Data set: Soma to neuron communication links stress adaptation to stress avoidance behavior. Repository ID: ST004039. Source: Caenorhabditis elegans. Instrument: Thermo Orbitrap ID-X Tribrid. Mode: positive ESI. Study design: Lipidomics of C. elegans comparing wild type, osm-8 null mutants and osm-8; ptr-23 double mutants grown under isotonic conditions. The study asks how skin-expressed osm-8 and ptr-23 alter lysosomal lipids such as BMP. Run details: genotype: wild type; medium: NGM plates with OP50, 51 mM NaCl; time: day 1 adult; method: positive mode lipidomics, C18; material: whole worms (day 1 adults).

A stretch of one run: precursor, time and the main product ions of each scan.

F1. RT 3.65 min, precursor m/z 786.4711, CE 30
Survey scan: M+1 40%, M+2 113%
#M/Z	intensity
86.096	4.2
184.073	100.0

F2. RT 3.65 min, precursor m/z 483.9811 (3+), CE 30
#M/Z	intensity
202.107	75.2
216.123	100.0
284.184	47.3
284.684	30.0
334.728	69.2
391.743	49.3
412.276	58.2
412.611	31.1
483.982	87.9
585.371	41.1

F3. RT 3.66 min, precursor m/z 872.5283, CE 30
#M/Z	intensity
184.073	100.0

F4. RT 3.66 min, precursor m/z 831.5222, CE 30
#M/Z	intensity
146.117	5.5
184.073	100.0
184.170	4.4
185.077	10.1

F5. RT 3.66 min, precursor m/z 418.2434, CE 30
#M/Z	intensity
59.391	52.7
63.803	55.1
88.112	100.0
96.148	58.3
109.101	69.2
170.557	65.2
253.301	60.2

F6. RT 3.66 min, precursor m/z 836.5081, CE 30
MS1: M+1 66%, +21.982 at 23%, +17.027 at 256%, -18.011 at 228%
#M/Z	intensity
184.073	100.0
653.434	5.8

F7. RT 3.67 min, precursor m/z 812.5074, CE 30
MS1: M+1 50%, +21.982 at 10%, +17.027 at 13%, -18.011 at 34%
#M/Z	intensity
184.073	100.0

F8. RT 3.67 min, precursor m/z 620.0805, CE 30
#M/Z	intensity
123.117	6.3
184.073	100.0
202.108	8.5
312.715	4.4

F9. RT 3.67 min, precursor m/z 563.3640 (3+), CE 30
#M/Z	intensity
202.107	44.3
216.123	60.4
284.186	17.9
312.714	55.3
432.785	15.3
491.991	25.1
492.324	25.2
541.347	22.0
563.364	100.0
695.950	16.2

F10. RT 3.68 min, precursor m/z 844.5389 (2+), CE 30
#M/Z	intensity
166.159	14.3
184.073	100.0
202.107	15.1
216.123	19.9
298.201	18.1
312.714	10.8
341.244	9.4
423.322	9.0
844.542	50.2
1390.876	9.2

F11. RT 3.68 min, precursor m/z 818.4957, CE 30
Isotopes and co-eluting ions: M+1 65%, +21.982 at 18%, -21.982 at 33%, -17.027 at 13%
#M/Z	intensity
86.096	5.2
184.073	100.0
185.076	4.2

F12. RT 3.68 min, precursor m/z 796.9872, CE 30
#M/Z	intensity
184.073	100.0
185.076	4.8

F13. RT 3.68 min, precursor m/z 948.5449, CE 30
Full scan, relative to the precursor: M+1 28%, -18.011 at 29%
#M/Z	intensity
184.073	100.0

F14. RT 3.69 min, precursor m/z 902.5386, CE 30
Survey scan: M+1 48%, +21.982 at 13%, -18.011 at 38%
#M/Z	intensity
184.073	100.0

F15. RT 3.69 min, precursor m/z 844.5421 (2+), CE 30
#M/Z	intensity
166.159	9.6
184.073	100.0
202.108	8.9
216.123	13.7
298.201	12.5
312.714	9.1
341.242	6.3
423.321	7.1
844.542	49.1
1390.881	7.2

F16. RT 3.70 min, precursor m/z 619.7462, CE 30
#M/Z	intensity
123.117	4.6
184.073	100.0
202.108	4.8
479.336	5.3

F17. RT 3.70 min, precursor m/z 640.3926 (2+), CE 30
#M/Z	intensity
216.123	100.0
298.201	21.1
391.745	32.9
432.782	22.1
485.288	17.7
533.333	30.2
533.834	17.3
584.251	17.0
640.397	63.5
982.583	24.9

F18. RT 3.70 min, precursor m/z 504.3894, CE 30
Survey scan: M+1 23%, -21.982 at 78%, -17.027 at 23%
#M/Z	intensity
59.061	95.2
84.881	53.5
88.112	100.0
118.018	57.2
272.278	51.1

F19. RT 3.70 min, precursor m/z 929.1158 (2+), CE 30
#M/Z	intensity
166.159	10.1
184.073	94.1
184.169	16.3
202.107	11.2
285.181	9.6
341.245	10.0
658.947	9.6
759.495	7.5
760.001	7.1
929.117	100.0

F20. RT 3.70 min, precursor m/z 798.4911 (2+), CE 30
#M/Z	intensity
184.073	100.0
798.496	7.2

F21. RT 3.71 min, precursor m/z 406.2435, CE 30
#M/Z	intensity
79.009	45.8
102.091	48.3
123.117	56.2
159.010	48.8
163.993	44.7
184.074	100.0

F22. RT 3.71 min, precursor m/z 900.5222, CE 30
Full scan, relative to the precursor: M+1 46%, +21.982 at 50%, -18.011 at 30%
#M/Z	intensity
184.073	100.0

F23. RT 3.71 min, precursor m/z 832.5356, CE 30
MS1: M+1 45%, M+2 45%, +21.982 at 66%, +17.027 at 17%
#M/Z	intensity
184.073	100.0

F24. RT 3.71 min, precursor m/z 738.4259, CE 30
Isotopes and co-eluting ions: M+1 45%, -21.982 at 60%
#M/Z	intensity
102.128	100.0
184.073	49.6

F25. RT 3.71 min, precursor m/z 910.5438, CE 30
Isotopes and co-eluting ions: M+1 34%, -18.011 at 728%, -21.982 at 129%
#M/Z	intensity
184.073	100.0

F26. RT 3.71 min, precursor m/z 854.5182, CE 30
#M/Z	intensity
184.073	100.0
185.077	5.4

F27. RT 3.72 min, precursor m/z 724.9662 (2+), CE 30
#M/Z	intensity
184.073	38.9
184.169	19.5
202.107	14.1
216.123	48.4
476.317	14.9
517.356	15.1
617.906	18.0
618.408	14.6
724.966	100.0
1151.730	13.6

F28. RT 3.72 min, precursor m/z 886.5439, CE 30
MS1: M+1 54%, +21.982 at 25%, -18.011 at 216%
#M/Z	intensity
184.073	100.0

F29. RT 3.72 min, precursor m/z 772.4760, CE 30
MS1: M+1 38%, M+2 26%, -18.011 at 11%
#M/Z	intensity
184.073	100.0
772.471	5.0

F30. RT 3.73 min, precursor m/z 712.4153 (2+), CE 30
#M/Z	intensity
184.073	100.0
653.344	4.1

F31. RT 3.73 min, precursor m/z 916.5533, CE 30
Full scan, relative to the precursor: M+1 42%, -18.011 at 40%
#M/Z	intensity
184.073	100.0

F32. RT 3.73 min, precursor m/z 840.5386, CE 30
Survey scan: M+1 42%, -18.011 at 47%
#M/Z	intensity
184.073	100.0
185.077	4.5

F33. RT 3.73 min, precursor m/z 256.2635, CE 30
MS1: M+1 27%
#M/Z	intensity
228.307	15.7
256.264	100.0

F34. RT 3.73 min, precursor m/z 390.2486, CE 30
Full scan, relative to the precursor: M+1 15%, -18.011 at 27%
#M/Z	intensity
80.073	57.0
149.023	100.0
265.147	73.0
319.845	53.9

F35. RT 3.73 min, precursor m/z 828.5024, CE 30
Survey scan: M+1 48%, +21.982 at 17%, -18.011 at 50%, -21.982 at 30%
#M/Z	intensity
184.073	100.0

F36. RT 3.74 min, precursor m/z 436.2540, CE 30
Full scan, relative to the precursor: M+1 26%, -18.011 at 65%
#M/Z	intensity
54.860	78.2
56.206	81.6
63.414	83.3
64.850	81.7
77.337	89.0
84.631	81.2
99.066	79.2
106.397	75.7
116.905	100.0
224.715	84.1

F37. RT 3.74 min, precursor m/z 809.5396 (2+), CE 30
#M/Z	intensity
184.073	24.8
184.169	37.5
202.107	10.7
385.270	11.5
617.908	15.0
658.945	19.9
659.448	16.0
809.540	100.0
1151.733	13.1
1434.909	12.6

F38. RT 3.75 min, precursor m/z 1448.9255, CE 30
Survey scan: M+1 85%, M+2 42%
#M/Z	intensity
166.158	12.7
184.170	26.1
216.123	18.4
285.181	11.7
298.201	13.3
385.269	10.9
499.303	10.1
668.449	8.7
782.478	8.4
1448.924	100.0

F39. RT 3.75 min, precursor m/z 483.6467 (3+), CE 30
#M/Z	intensity
202.107	51.2
216.123	72.4
284.683	62.5
285.184	33.5
334.729	43.1
391.745	42.5
412.274	67.4
412.608	34.4
483.647	100.0
585.377	43.4

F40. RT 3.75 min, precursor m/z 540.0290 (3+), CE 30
#M/Z	intensity
184.169	18.5
202.107	20.1
284.683	23.9
334.728	43.1
375.766	22.6
476.316	29.9
506.665	20.0
540.028	100.0
585.374	25.4
868.551	19.9

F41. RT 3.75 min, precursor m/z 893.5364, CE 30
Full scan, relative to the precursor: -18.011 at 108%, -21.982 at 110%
#M/Z	intensity
184.073	100.0
185.076	4.6

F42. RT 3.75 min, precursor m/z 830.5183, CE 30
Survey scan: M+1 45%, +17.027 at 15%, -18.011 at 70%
#M/Z	intensity
184.073	100.0

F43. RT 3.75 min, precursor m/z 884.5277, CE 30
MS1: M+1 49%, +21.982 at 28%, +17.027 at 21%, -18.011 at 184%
#M/Z	intensity
184.073	100.0

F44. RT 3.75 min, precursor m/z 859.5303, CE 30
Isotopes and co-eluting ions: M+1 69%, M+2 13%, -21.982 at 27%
#M/Z	intensity
184.073	100.0
185.077	9.8

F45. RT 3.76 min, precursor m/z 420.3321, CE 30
#M/Z	intensity
97.064	39.3
99.044	33.6
171.138	100.0
184.074	68.1
400.024	37.7

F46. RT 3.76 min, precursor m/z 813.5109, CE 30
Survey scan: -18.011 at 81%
#M/Z	intensity
184.073	100.0
185.076	11.3

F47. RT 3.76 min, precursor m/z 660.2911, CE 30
#M/Z	intensity
184.052	4.6
184.073	100.0
660.290	85.4

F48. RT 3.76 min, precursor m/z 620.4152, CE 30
#M/Z	intensity
184.073	100.0

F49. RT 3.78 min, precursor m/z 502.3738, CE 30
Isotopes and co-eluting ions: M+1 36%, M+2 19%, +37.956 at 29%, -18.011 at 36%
#M/Z	intensity
54.442	48.1
88.112	100.0
217.592	43.8
389.740	48.4
502.377	96.6

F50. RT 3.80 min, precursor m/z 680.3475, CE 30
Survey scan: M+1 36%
#M/Z	intensity
184.073	100.0
185.077	9.2
581.241	72.4
637.304	50.9

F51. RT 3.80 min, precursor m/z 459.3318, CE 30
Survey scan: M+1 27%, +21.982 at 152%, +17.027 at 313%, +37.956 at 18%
#M/Z	intensity
55.937	26.3
59.060	55.3
117.054	100.0
123.116	30.3
150.047	26.1
164.033	26.3
173.957	27.2
184.074	31.5
339.292	32.2
381.302	96.7

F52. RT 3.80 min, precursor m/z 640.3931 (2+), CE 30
#M/Z	intensity
202.107	25.1
216.123	100.0
298.201	18.1
391.743	28.0
432.783	18.8
485.286	14.4
533.332	34.4
533.835	15.5
640.394	63.3
982.584	25.1

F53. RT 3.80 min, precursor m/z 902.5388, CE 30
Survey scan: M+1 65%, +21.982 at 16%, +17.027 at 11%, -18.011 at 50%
#M/Z	intensity
184.073	100.0

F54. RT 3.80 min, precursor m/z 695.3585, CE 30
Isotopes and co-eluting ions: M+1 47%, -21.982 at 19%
#M/Z	intensity
83.997	8.3
182.122	7.9
184.073	100.0
191.857	8.8

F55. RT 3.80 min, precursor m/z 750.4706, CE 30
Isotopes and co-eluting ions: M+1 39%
#M/Z	intensity
184.073	100.0

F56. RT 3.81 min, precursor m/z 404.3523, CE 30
#M/Z	intensity
59.001	31.7
88.112	48.4
101.874	29.9
404.354	100.0

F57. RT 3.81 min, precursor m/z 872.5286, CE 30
#M/Z	intensity
184.073	100.0
185.076	5.1

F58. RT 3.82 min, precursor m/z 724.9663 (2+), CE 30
#M/Z	intensity
184.073	14.1
184.169	26.2
202.107	16.1
216.123	41.2
476.317	20.2
517.356	18.8
574.374	12.9
617.906	21.4
618.408	13.2
724.967	100.0

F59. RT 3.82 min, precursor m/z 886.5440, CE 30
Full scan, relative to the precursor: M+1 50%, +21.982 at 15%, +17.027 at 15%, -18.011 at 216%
#M/Z	intensity
184.073	100.0
185.076	4.3

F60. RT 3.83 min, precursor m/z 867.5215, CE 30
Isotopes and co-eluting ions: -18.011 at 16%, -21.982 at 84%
#M/Z	intensity
184.073	100.0
185.076	7.4

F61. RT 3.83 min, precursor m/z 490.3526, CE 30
#M/Z	intensity
59.060	80.1
95.085	63.3
99.044	83.5
303.233	100.0
420.343	61.0

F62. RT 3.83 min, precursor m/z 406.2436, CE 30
#M/Z	intensity
57.118	74.1
59.489	71.7
88.113	96.2
165.032	100.0
167.221	74.8
184.773	75.7

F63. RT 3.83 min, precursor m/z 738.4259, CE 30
#M/Z	intensity
184.073	100.0
185.077	4.9

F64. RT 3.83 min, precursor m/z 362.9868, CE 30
#M/Z	intensity
83.086	64.8
95.086	73.8
101.060	73.6
123.116	100.0
303.233	60.5

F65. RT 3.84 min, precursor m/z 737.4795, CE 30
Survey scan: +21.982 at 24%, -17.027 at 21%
#M/Z	intensity
184.073	100.0
185.077	5.1

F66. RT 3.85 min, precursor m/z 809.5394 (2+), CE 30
#M/Z	intensity
184.073	100.0
184.169	41.4
617.906	13.7
618.410	11.9
658.945	16.7
659.447	16.0
759.498	12.7
809.540	91.6
1151.738	10.3
1434.922	9.1

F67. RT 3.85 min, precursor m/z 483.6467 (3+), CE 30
#M/Z	intensity
185.129	100.0
202.107	78.4
216.123	92.2
284.184	67.3
285.186	79.8
334.730	96.3
335.232	72.5
337.329	88.0
412.608	71.3
483.650	91.0

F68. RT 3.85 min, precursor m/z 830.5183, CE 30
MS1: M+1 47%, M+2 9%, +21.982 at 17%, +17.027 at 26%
#M/Z	intensity
184.073	100.0

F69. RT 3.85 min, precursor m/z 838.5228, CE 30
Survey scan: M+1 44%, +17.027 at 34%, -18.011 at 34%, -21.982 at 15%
#M/Z	intensity
184.073	100.0

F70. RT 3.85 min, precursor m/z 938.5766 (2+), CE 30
#M/Z	intensity
166.159	16.3
184.073	56.4
184.170	27.2
202.108	29.7
216.123	62.8
285.182	17.7
298.202	13.9
385.272	13.9
499.301	16.1
938.577	100.0

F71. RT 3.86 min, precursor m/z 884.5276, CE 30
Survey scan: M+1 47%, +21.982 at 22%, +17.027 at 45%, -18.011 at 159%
#M/Z	intensity
184.073	100.0

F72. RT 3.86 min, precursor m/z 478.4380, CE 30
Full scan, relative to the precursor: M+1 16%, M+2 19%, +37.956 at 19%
#M/Z	intensity
59.060	13.1
113.952	10.3
277.132	9.9
338.073	10.0
391.315	10.4
430.291	9.7
435.239	10.1
478.438	100.0

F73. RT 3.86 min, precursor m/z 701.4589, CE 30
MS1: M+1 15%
#M/Z	intensity
184.073	100.0
185.077	12.7
701.461	6.5

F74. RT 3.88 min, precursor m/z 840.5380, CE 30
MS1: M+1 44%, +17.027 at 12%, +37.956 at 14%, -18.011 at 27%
#M/Z	intensity
184.073	100.0
185.077	9.1

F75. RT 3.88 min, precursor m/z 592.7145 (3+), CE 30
#M/Z	intensity
184.074	56.4
202.107	24.8
215.598	14.6
216.123	42.3
439.343	40.6
451.345	91.3
521.343	15.0
592.716	100.0

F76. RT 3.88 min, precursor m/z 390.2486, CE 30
#M/Z	intensity
84.893	36.9
88.112	78.8
149.024	100.0
169.086	58.8
184.074	75.4
219.191	43.4
312.167	40.9

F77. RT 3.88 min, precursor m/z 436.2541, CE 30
#M/Z	intensity
76.969	63.6
84.081	95.9
116.107	79.1
151.148	100.0
379.437	83.0

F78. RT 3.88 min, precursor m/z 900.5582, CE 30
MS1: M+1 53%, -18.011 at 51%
#M/Z	intensity
184.073	100.0
717.469	6.5

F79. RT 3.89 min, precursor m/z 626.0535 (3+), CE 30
#M/Z	intensity
202.108	37.8
216.123	38.2
284.683	18.9
285.182	19.9
360.166	20.5
485.288	24.6
487.648	17.1
554.682	18.6
626.052	100.0
847.005	24.6

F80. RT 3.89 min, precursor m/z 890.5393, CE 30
#M/Z	intensity
184.073	100.0

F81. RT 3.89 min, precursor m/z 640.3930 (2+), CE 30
#M/Z	intensity
202.107	26.2
216.123	100.0
284.683	24.4
298.201	27.6
391.744	32.8
432.783	30.5
533.333	54.2
533.834	29.0
640.391	79.3
982.585	25.5

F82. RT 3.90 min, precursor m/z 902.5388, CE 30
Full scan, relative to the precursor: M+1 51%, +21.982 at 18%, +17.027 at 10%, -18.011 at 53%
#M/Z	intensity
184.073	100.0

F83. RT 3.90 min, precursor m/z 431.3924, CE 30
#M/Z	intensity
59.060	46.9
65.004	28.8
135.080	32.5
153.073	25.2
184.073	30.2
279.715	30.1
312.298	100.0
319.056	33.2

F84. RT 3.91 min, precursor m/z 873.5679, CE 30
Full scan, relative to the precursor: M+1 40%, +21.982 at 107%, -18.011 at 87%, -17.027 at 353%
#M/Z	intensity
184.073	100.0
185.076	8.7

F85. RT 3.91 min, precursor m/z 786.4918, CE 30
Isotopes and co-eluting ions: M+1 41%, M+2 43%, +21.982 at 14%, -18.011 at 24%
#M/Z	intensity
184.073	100.0
185.077	5.0

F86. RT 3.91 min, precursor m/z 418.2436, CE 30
#M/Z	intensity
61.951	78.6
88.112	94.9
89.892	80.7
123.081	100.0
208.819	85.8
318.052	90.6
343.707	94.4

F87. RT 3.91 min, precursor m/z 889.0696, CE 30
#M/Z	intensity
102.091	4.7
123.117	7.0
166.159	4.3
184.073	100.0
184.169	9.0
185.077	5.8
202.107	4.3
216.123	10.4
889.064	8.7

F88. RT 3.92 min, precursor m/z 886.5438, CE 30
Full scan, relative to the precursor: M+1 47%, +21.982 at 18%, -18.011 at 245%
#M/Z	intensity
184.073	100.0
185.076	4.2

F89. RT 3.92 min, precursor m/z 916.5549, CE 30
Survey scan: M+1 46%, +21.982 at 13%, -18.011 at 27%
#M/Z	intensity
184.073	100.0

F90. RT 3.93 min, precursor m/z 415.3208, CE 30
#M/Z	intensity
90.061	10.2
109.101	14.7
119.085	100.0
243.269	9.4

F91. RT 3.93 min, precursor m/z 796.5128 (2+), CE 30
#M/Z	intensity
184.073	100.0
185.077	5.4
216.124	6.8
246.135	4.2

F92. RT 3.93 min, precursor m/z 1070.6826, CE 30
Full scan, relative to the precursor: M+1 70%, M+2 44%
#M/Z	intensity
123.117	12.0
140.144	8.4
166.159	28.2
184.169	13.1
202.107	11.5
285.181	11.6
341.243	8.6
952.625	8.0
1033.698	20.7
1034.708	100.0

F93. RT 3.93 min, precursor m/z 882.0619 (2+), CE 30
#M/Z	intensity
184.073	100.0
185.077	5.3
698.453	6.8
699.460	13.7
823.457	4.8
882.065	6.3

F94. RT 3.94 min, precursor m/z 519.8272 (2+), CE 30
#M/Z	intensity
109.065	100.0
123.117	90.7
299.062	94.2
1000.407	78.0

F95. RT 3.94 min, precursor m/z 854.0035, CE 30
#M/Z	intensity
123.117	5.1
184.073	100.0
185.077	7.6
216.123	11.7

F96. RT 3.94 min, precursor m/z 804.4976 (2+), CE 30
#M/Z	intensity
184.073	100.0
202.108	4.4
216.123	24.6
285.183	4.1
298.201	8.9
555.345	5.9
696.939	6.2
804.497	28.4
1309.795	6.1
1310.796	4.7

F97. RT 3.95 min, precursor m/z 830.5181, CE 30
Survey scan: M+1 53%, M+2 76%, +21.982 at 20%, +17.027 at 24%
#M/Z	intensity
184.073	100.0

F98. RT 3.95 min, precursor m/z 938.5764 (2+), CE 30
#M/Z	intensity
166.159	12.8
184.073	36.5
184.169	26.6
202.107	15.7
216.123	41.0
285.181	15.0
367.259	9.5
689.926	10.6
832.017	8.6
938.577	100.0

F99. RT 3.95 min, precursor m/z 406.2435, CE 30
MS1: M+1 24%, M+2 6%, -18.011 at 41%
#M/Z	intensity
51.967	77.3
123.081	100.0
191.805	94.0
289.193	76.6

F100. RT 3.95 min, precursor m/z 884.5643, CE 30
#M/Z	intensity
184.073	100.0
